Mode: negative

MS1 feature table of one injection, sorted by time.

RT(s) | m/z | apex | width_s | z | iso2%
617 | 172.867 | 1.0e1 | 2 | - | -
617 | 102.952 | 3.5e1 | 5 | - | -
617 | 187.858 | 1.5e1 | 6 | - | -
617 | 261.858 | 6.7e0 | 5 | - | -
618 | 110.947 | 7.5e0 | 4 | - | -
619 | 178.982 | 1.1e1 | 3 | - | -
620 | 125.934 | 3.0e1 | 5 | - | -
620 | 103.923 | 1.6e1 | 7 | - | -
620 | 134.993 | 1.6e1 | 25 | - | -
620 | 113.927 | 7.1e0 | 3 | - | -
621 | 118.014 | 7.1e0 | 3 | - | -
621 | 125.875 | 7.1e0 | 9 | - | -
622 | 118.993 | 1.3e1 | 7 | - | -
622 | 102.948 | 3.1e1 | 7 | - | -
622 | 198.864 | 9.1e0 | 3 | - | -
623 | 173.876 | 2.7e1 | 15 | - | -
625 | 125.932 | 3.7e1 | 24 | - | -
625 | 112.991 | 7.1e0 | 7 | - | -
625 | 162.984 | 1.4e1 | 3 | - | -
625 | 262.866 | 9.7e0 | 5 | - | -
625 | 113.927 | 6.4e0 | 5 | - | -
626 | 114.938 | 1.8e1 | 6 | - | -
626 | 485.276 | 9.1e0 | 4 | - | -
627 | 722.377 | 2.1e1 | 7 | - | -
627 | 418.984 | 1.6e1 | 3 | - | -
627 | 178.979 | 1.3e1 | 7 | - | -
628 | 117.931 | 3.6e1 | 21 | - | -
628 | 144.929 | 3.2e1 | 5 | - | -
629 | 206.977 | 2.7e1 | 12 | - | -
629 | 146.943 | 1.7e1 | 5 | - | -
630 | 127.945 | 1.2e1 | 4 | - | -
630 | 125.873 | 8.1e0 | 5 | - | -
630 | 485.289 | 1.0e1 | 5 | - | -
630 | 677.376 | 8.1e0 | 6 | - | -
631 | 103.924 | 1.6e1 | 22 | - | -
631 | 145.930 | 2.0e1 | 5 | - | -
631 | 173.877 | 2.0e1 | 4 | - | -
631 | 774.282 | 1.0e1 | 8 | - | -
634 | 144.925 | 3.3e1 | 12 | - | -
634 | 125.936 | 3.0e1 | 4 | - | -
634 | 262.860 | 1.1e1 | 3 | - | -
634 | 187.979 | 1.0e1 | 4 | - | -
634 | 675.362 | 7.6e1 | 6 | - | -
634 | 216.857 | 8.6e0 | 9 | - | -
635 | 162.992 | 1.4e1 | 4 | - | -
636 | 137.014 | 3.5e1 | 7 | - | -
636 | 134.894 | 1.1e1 | 5 | - | -
636 | 707.462 | 8.1e0 | 5 | - | -
636 | 429.054 | 7.1e0 | 4 | - | -
637 | 134.989 | 1.2e1 | 6 | - | -
638 | 173.879 | 1.9e1 | 3 | - | -
638 | 199.858 | 1.7e1 | 8 | - | -
639 | 102.952 | 3.7e1 | 12 | - | -
639 | 117.933 | 2.5e1 | 3 | - | -
639 | 114.937 | 1.6e1 | 5 | - | -
639 | 173.874 | 1.4e1 | 5 | - | -
640 | 178.984 | 1.5e1 | 9 | - | -
640 | 199.854 | 1.2e1 | 3 | - | -
640 | 263.866 | 7.1e0 | 5 | - | -
640 | 112.989 | 1.1e1 | 8 | - | -
641 | 114.941 | 2.1e1 | 3 | - | -
641 | 126.940 | 1.0e1 | 5 | - | -
642 | 162.985 | 1.9e1 | 4 | - | -
643 | 118.924 | 1.1e1 | 6 | - | -
643 | 134.994 | 1.0e1 | 5 | - | -
643 | 187.858 | 8.1e0 | 5 | - | -
643 | 187.983 | 9.1e0 | 4 | - | -
644 | 174.886 | 1.5e1 | 7 | - | -
645 | 173.933 | 1.2e1 | 3 | - | -
645 | 114.938 | 1.7e1 | 12 | - | -
646 | 134.987 | 1.5e1 | 13 | - | -
646 | 199.852 | 1.5e1 | 6 | - | -
646 | 101.933 | 1.3e1 | 4 | - | -
646 | 707.457 | 6.3e0 | 3 | - | -
646 | 206.977 | 2.8e1 | 11 | - | -
647 | 162.987 | 2.1e1 | 6 | - | -
648 | 112.989 | 1.0e1 | 3 | - | -
648 | 187.851 | 1.0e1 | 4 | - | -
649 | 418.972 | 2.0e1 | 3 | - | -
649 | 217.862 | 1.0e1 | 7 | - | -
649 | 126.933 | 9.8e0 | 5 | - | -
649 | 216.858 | 8.1e0 | 7 | - | -
649 | 485.270 | 7.1e0 | 5 | - | -
649 | 145.932 | 2.2e1 | 11 | - | -
649 | 118.994 | 1.4e1 | 4 | - | -
650 | 117.930 | 4.1e1 | 3 | - | -
650 | 190.931 | 8.1e0 | 8 | - | -
650 | 815.499 | 1.9e1 | 4 | - | -
651 | 134.899 | 1.6e1 | 27 | - | -
651 | 162.981 | 1.2e1 | 5 | - | -
652 | 146.938 | 2.2e1 | 9 | - | -
652 | 103.921 | 1.8e1 | 7 | - | -
652 | 485.289 | 1.0e1 | 3 | - | -
652 | 173.933 | 7.1e0 | 4 | - | -
652 | 118.932 | 1.7e1 | 10 | - | -
652 | 172.869 | 1.6e1 | 5 | - | -
654 | 101.941 | 1.7e1 | 6 | - | -
654 | 685.476 | 1.0e1 | 5 | - | -
656 | 112.986 | 1.1e1 | 12 | - | -
656 | 171.939 | 8.1e0 | 3 | - | -
656 | 352.857 | 7.8e0 | 4 | - | -
656 | 183.017 | 1.2e1 | 9 | - | -
657 | 137.011 | 3.7e1 | 53 | - | -
657 | 199.855 | 1.7e1 | 3 | - | -
657 | 815.508 | 2.0e1 | 5 | - | -
657 | 103.924 | 1.4e1 | 6 | - | -
657 | 272.795 | 1.2e1 | 4 | - | -
658 | 217.862 | 8.7e0 | 7 | - | -
658 | 178.984 | 1.4e1 | 6 | - | -
659 | 173.872 | 1.6e1 | 4 | - | -
659 | 418.970 | 1.4e1 | 3 | - | -
659 | 707.474 | 9.1e0 | 5 | - | -
660 | 114.935 | 2.1e1 | 10 | - | -
660 | 101.939 | 1.3e1 | 8 | - | -
660 | 816.515 | 1.1e1 | 8 | - | -
661 | 134.991 | 1.4e1 | 8 | - | -
661 | 126.939 | 8.1e0 | 3 | - | -
662 | 199.855 | 1.8e1 | 4 | - | -
662 | 134.901 | 1.4e1 | 7 | - | -
662 | 187.977 | 7.1e0 | 5 | - | -
662 | 146.942 | 2.4e1 | 4 | - | -
663 | 218.872 | 1.1e1 | 5 | - | -
663 | 173.935 | 8.7e0 | 3 | - | -
664 | 102.952 | 3.1e1 | 14 | - | -
664 | 114.938 | 2.5e1 | 23 | - | -
664 | 162.985 | 1.3e1 | 11 | - | -
664 | 172.864 | 9.1e0 | 4 | - | -
664 | 113.929 | 7.1e0 | 4 | - | -
667 | 110.952 | 7.1e0 | 4 | - | -
668 | 146.940 | 1.6e1 | 7 | - | -
668 | 174.874 | 1.6e1 | 5 | - | -
669 | 102.948 | 2.9e1 | 8 | - | -
669 | 162.988 | 1.4e1 | 5 | - | -
669 | 187.852 | 1.0e1 | 6 | - | -
669 | 134.895 | 1.9e1 | 8 | - | -
670 | 815.502 | 2.1e1 | 3 | - | -
670 | 134.902 | 1.1e1 | 4 | - | -
671 | 145.934 | 2.0e1 | 11 | - | -
671 | 118.933 | 1.3e1 | 5 | - | -
671 | 118.993 | 8.1e0 | 5 | - | -
671 | 102.952 | 3.2e1 | 8 | - | -
672 | 103.922 | 1.5e1 | 13 | - | -
672 | 125.932 | 3.7e1 | 44 | - | -
672 | 112.992 | 1.0e1 | 6 | - | -
673 | 144.927 | 3.6e1 | 46 | - | -
673 | 559.315 | 1.8e1 | 7 | - | -
673 | 162.982 | 1.7e1 | 6 | - | -
673 | 127.935 | 7.7e0 | 6 | - | -
674 | 187.858 | 1.0e1 | 5 | - | -
674 | 485.278 | 1.0e1 | 4 | - | -
675 | 101.934 | 2.0e1 | 4 | - | -
675 | 134.989 | 1.6e1 | 10 | - | -
675 | 297.156 | 1.6e1 | 9 | - | -
675 | 172.866 | 1.5e1 | 12 | - | -
675 | 126.935 | 1.0e1 | 6 | - | -
676 | 815.520 | 2.8e1 | 5 | - | -
676 | 190.933 | 1.4e1 | 5 | - | -
676 | 187.982 | 1.1e1 | 4 | - | -
677 | 173.875 | 2.2e1 | 3 | - | -
677 | 817.494 | 9.1e0 | 3 | - | -
678 | 206.981 | 2.9e1 | 7 | - | -
679 | 297.159 | 2.0e1 | 6 | - | -
679 | 183.016 | 1.0e1 | 6 | - | -
679 | 136.891 | 8.1e0 | 4 | - | -
679 | 190.928 | 1.3e1 | 3 | - | -
679 | 118.995 | 1.0e1 | 8 | - | -
679 | 135.909 | 9.1e0 | 3 | - | -
679 | 262.870 | 8.1e0 | 3 | - | -
680 | 162.985 | 1.9e1 | 12 | - | -
680 | 172.870 | 1.6e1 | 5 | - | -
680 | 272.802 | 1.4e1 | 3 | - | -
681 | 112.990 | 1.0e1 | 3 | - | -
681 | 101.937 | 1.6e1 | 3 | - | -
681 | 187.983 | 9.1e0 | 4 | - | -
681 | 134.986 | 8.1e0 | 3 | - | -
682 | 272.790 | 1.0e1 | 4 | - | -
683 | 297.163 | 2.1e1 | 8 | - | -
683 | 505.244 | 1.5e1 | 5 | - | -
685 | 134.899 | 1.7e1 | 13 | - | -
685 | 505.258 | 3.2e1 | 6 | - | -
685 | 173.879 | 1.6e1 | 8 | - | -
685 | 200.862 | 1.3e1 | 7 | - | -
686 | 146.942 | 1.5e1 | 6 | - | -
686 | 265.155 | 4.4e1 | 5 | - | -
686 | 910.346 | 2.2e1 | 4 | - | -
687 | 206.977 | 2.8e1 | 7 | - | -
687 | 162.990 | 1.6e1 | 3 | - | -
688 | 102.952 | 3.0e1 | 13 | - | -
688 | 118.932 | 1.1e1 | 3 | - | -
688 | 134.992 | 1.1e1 | 4 | - | -
689 | 654.388 | 7.1e0 | 3 | - | -
689 | 173.876 | 1.8e1 | 11 | - | -
690 | 216.864 | 1.8e1 | 3 | - | -
691 | 685.488 | 1.8e1 | 5 | - | -
692 | 297.159 | 2.3e1 | 6 | - | -
692 | 653.379 | 1.6e1 | 11 | - | -
693 | 117.931 | 4.1e1 | 61 | - | -
693 | 145.927 | 1.9e1 | 5 | - | -
694 | 200.863 | 1.7e1 | 7 | - | -
694 | 114.934 | 2.0e1 | 4 | - | -
694 | 118.995 | 9.1e0 | 5 | - | -
695 | 172.866 | 1.4e1 | 16 | - | -
695 | 190.926 | 1.1e1 | 5 | - | -
696 | 815.497 | 2.2e1 | 6 | - | -
696 | 199.857 | 1.6e1 | 5 | - | -
696 | 113.928 | 8.1e0 | 7 | - | -
697 | 685.471 | 2.0e1 | 3 | - | -
697 | 162.986 | 1.5e1 | 9 | - | -
698 | 183.014 | 1.3e1 | 3 | - | -
699 | 136.899 | 8.7e0 | 4 | - | -
699 | 187.856 | 1.2e1 | 3 | - | -
700 | 102.951 | 3.1e1 | 12 | - | -
701 | 311.176 | 7.1e0 | 5 | - | -
701 | 118.931 | 1.6e1 | 12 | - | -
701 | 112.991 | 9.5e0 | 6 | - | -
702 | 103.926 | 1.8e1 | 5 | - | -
703 | 134.990 | 1.2e1 | 9 | - | -
703 | 297.154 | 1.9e1 | 3 | - | -
704 | 146.942 | 2.0e1 | 7 | - | -
704 | 114.939 | 1.8e1 | 10 | - | -
704 | 401.810 | 7.1e0 | 5 | - | -
705 | 174.870 | 1.5e1 | 6 | - | -
705 | 368.981 | 7.1e0 | 4 | - | -
705 | 685.476 | 1.3e1 | 7 | - | -
705 | 126.935 | 9.1e0 | 7 | - | -
706 | 183.019 | 1.4e1 | 5 | - | -
706 | 187.857 | 1.3e1 | 5 | - | -
707 | 815.504 | 2.9e1 | 8 | - | -
707 | 118.995 | 1.4e1 | 6 | - | -
708 | 137.011 | 2.9e1 | 15 | - | -
708 | 173.874 | 2.2e1 | 4 | - | -
708 | 145.933 | 2.4e1 | 27 | - | -
709 | 174.866 | 1.3e1 | 4 | - | -
710 | 505.265 | 2.2e1 | 9 | - | -
710 | 265.153 | 6.5e1 | 12 | - | -
710 | 118.993 | 9.1e0 | 5 | - | -
710 | 707.446 | 9.1e0 | 3 | - | -
710 | 266.152 | 8.1e0 | 4 | - | -
710 | 654.388 | 8.1e0 | 3 | - | -
711 | 144.927 | 4.1e1 | 40 | - | -
711 | 686.479 | 8.1e0 | 6 | - | -
712 | 199.853 | 1.7e1 | 6 | - | -
712 | 101.941 | 1.7e1 | 6 | - | -
712 | 217.859 | 8.1e0 | 5 | - | -
712 | 288.779 | 6.3e0 | 4 | - | -
713 | 178.978 | 1.2e1 | 17 | - | -
713 | 162.984 | 2.1e1 | 8 | - | -
713 | 172.869 | 1.8e1 | 13 | - | -
713 | 199.860 | 1.8e1 | 4 | - | -
713 | 134.990 | 1.5e1 | 3 | - | -
714 | 174.872 | 1.7e1 | 5 | - | -
714 | 708.501 | 8.1e0 | 5 | - | -
715 | 815.519 | 3.0e1 | 6 | - | -
715 | 102.950 | 2.5e1 | 6 | - | -
715 | 173.877 | 1.3e1 | 9 | - | -
715 | 127.932 | 1.1e1 | 3 | - | -
715 | 110.948 | 1.0e1 | 5 | - | -
715 | 206.978 | 1.9e1 | 3 | - | -
715 | 146.938 | 1.3e1 | 5 | - | -
715 | 118.994 | 7.1e0 | 5 | - | -
716 | 816.506 | 1.8e1 | 8 | - | -
716 | 183.017 | 7.1e0 | 5 | - | -
716 | 685.485 | 1.5e1 | 4 | - | -
717 | 145.931 | 2.4e1 | 7 | - | -
717 | 118.930 | 1.3e1 | 4 | - | -
718 | 125.933 | 4.1e1 | 32 | - | -
718 | 114.943 | 2.2e1 | 4 | - | -
718 | 134.897 | 1.8e1 | 20 | - | -
718 | 183.022 | 1.3e1 | 5 | - | -
719 | 815.499 | 3.6e1 | 7 | - | -
719 | 173.933 | 7.1e0 | 3 | - | -
719 | 707.472 | 2.1e1 | 10 | - | -
720 | 216.851 | 1.6e1 | 4 | - | -
720 | 127.937 | 1.0e1 | 4 | - | -
720 | 101.940 | 1.8e1 | 5 | - | -
720 | 174.870 | 1.5e1 | 9 | - | -
720 | 187.853 | 8.1e0 | 6 | - | -
721 | 685.482 | 2.5e1 | 9 | - | -
721 | 114.937 | 2.1e1 | 2 | - | -
721 | 146.943 | 1.9e1 | 3 | - | -
721 | 136.893 | 1.1e1 | 3 | - | -
721 | 126.931 | 8.8e0 | 3 | - | -
721 | 119.001 | 8.1e0 | 6 | - | -
722 | 206.979 | 2.0e1 | 6 | - | -
723 | 101.929 | 1.3e1 | 8 | - | -
723 | 112.987 | 1.1e1 | 6 | - | -
725 | 102.949 | 2.6e1 | 4 | - | -
725 | 162.983 | 1.3e1 | 7 | - | -
725 | 126.936 | 7.1e0 | 4 | - | -
725 | 146.939 | 2.2e1 | 5 | - | -
727 | 145.934 | 1.6e1 | 16 | - | -
728 | 114.938 | 2.4e1 | 11 | - | -
728 | 134.897 | 2.3e1 | 3 | - | -
728 | 113.928 | 7.1e0 | 7 | - | -
729 | 311.170 | 2.2e1 | 5 | - | -
730 | 216.858 | 1.2e1 | 7 | - | -
730 | 200.863 | 1.8e1 | 6 | - | -
730 | 134.901 | 1.6e1 | 5 | - | -
731 | 206.975 | 1.8e1 | 4 | - | -
731 | 146.947 | 1.7e1 | 2 | - | -
732 | 101.933 | 1.4e1 | 10 | - | -
732 | 218.873 | 9.1e0 | 4 | - | -
732 | 100.935 | 6.5e1 | 161 | - | -
732 | 118.934 | 1.8e1 | 6 | - | -
733 | 112.989 | 1.5e1 | 2 | - | -
733 | 816.512 | 1.9e1 | 5 | - | -
734 | 137.013 | 3.4e1 | 33 | - | -
734 | 272.796 | 1.5e1 | 7 | - | -
734 | 101.929 | 8.4e0 | 4 | - | -
734 | 217.859 | 8.1e0 | 5 | - | -
734 | 270.867 | 7.1e0 | 7 | - | -
735 | 368.977 | 8.1e0 | 3 | - | -
735 | 485.281 | 3.6e1 | 4 | - | -
736 | 173.870 | 1.4e1 | 6 | - | -
736 | 114.934 | 2.0e1 | 3 | - | -
737 | 445.245 | 2.7e1 | 5 | - | -
737 | 134.990 | 1.4e1 | 9 | - | -
737 | 134.899 | 1.3e1 | 4 | - | -
737 | 200.860 | 1.6e1 | 5 | - | -
737 | 118.929 | 1.2e1 | 4 | - | -
737 | 128.932 | 1.0e1 | 8 | - | -
737 | 154.941 | 8.1e0 | 8 | - | -
737 | 789.505 | 7.1e0 | 5 | - | -
738 | 190.930 | 8.1e0 | 4 | - | -
739 | 485.298 | 2.3e1 | 5 | - | -
739 | 112.987 | 7.4e0 | 5 | - | -
739 | 135.903 | 7.1e0 | 5 | - | -
739 | 183.012 | 9.1e0 | 5 | - | -
740 | 136.897 | 8.8e0 | 13 | - | -
740 | 113.929 | 1.0e1 | 3 | - | -
741 | 134.898 | 1.8e1 | 8 | - | -
742 | 206.977 | 2.3e1 | 7 | - | -
742 | 476.183 | 7.1e0 | 5 | - | -
743 | 173.876 | 1.4e1 | 4 | - | -
743 | 145.937 | 1.4e1 | 4 | - | -
743 | 112.985 | 1.1e1 | 10 | - | -
743 | 118.999 | 1.0e1 | 3 | - | -
744 | 144.925 | 3.4e1 | 18 | - | -
744 | 199.861 | 1.7e1 | 5 | - | -
744 | 103.918 | 7.1e0 | 5 | - | -
744 | 103.923 | 1.2e1 | 11 | - | -
745 | 162.987 | 1.9e1 | 11 | - | -
745 | 815.485 | 3.7e1 | 3 | 1 | -
745 | 172.871 | 2.0e1 | 5 | - | -
745 | 198.873 | 7.1e0 | 5 | - | -
746 | 183.017 | 1.1e1 | 13 | - | -
747 | 102.949 | 3.0e1 | 20 | - | -
747 | 146.938 | 1.3e1 | 11 | - | -
747 | 145.926 | 1.0e1 | 9 | - | -
747 | 101.933 | 1.6e1 | 5 | - | -
748 | 173.880 | 9.8e0 | 5 | - | -
748 | 125.929 | 4.3e1 | 5 | - | -
748 | 685.493 | 3.1e1 | 6 | - | -
748 | 316.875 | 8.1e0 | 4 | - | -
749 | 174.865 | 1.5e1 | 5 | - | -
749 | 134.988 | 8.1e0 | 6 | - | -
750 | 201.859 | 7.1e0 | 6 | - | -
750 | 496.728 | 7.1e0 | 5 | - | -
751 | 216.862 | 1.3e1 | 7 | - | -
751 | 686.481 | 9.1e0 | 5 | - | -
752 | 125.932 | 3.6e1 | 22 | - | -
752 | 113.929 | 1.2e1 | 5 | - | -
752 | 216.853 | 1.1e1 | 5 | - | -
752 | 287.787 | 7.1e0 | 4 | - | -
753 | 445.240 | 3.6e1 | 8 | - | -
753 | 118.999 | 7.1e0 | 8 | - | -
753 | 117.930 | 3.3e1 | 7 | - | -
754 | 114.936 | 1.6e1 | 4 | - | -
754 | 217.864 | 8.4e0 | 6 | - | -
754 | 837.467 | 1.7e1 | 3 | - | -
754 | 134.989 | 6.7e0 | 4 | - | -
755 | 172.866 | 1.6e1 | 6 | - | -
755 | 162.984 | 1.6e1 | 5 | - | -
755 | 102.947 | 2.7e1 | 7 | - | -
755 | 112.988 | 1.2e1 | 7 | - | -
756 | 134.894 | 1.5e1 | 3 | - | -
757 | 816.514 | 2.6e1 | 4 | - | -
757 | 103.928 | 1.2e1 | 5 | - | -
758 | 445.235 | 3.7e1 | 9 | - | -
758 | 206.974 | 2.0e1 | 5 | - | -
758 | 183.020 | 1.0e1 | 8 | - | -
758 | 496.718 | 8.1e0 | 5 | - | -
759 | 815.501 | 4.4e1 | 10 | - | -
759 | 144.928 | 4.0e1 | 11 | - | -
759 | 837.493 | 2.1e1 | 4 | - | -
759 | 162.988 | 1.6e1 | 7 | - | -
759 | 136.894 | 9.1e0 | 3 | - | -
760 | 685.491 | 2.9e1 | 5 | - | -
760 | 118.991 | 7.1e0 | 3 | - | -
760 | 146.949 | 1.1e1 | 3 | - | -
761 | 311.174 | 4.8e1 | 16 | - | -
761 | 173.877 | 1.2e1 | 4 | - | -
761 | 183.867 | 1.0e1 | 6 | - | -
761 | 312.173 | 1.1e1 | 4 | - | -
763 | 114.940 | 2.0e1 | 9 | - | -
763 | 134.895 | 1.7e1 | 7 | - | -
763 | 172.865 | 1.2e1 | 6 | - | -
763 | 126.934 | 7.1e0 | 8 | - | -
764 | 162.992 | 1.8e1 | 4 | - | -
764 | 198.872 | 9.9e0 | 3 | - | -
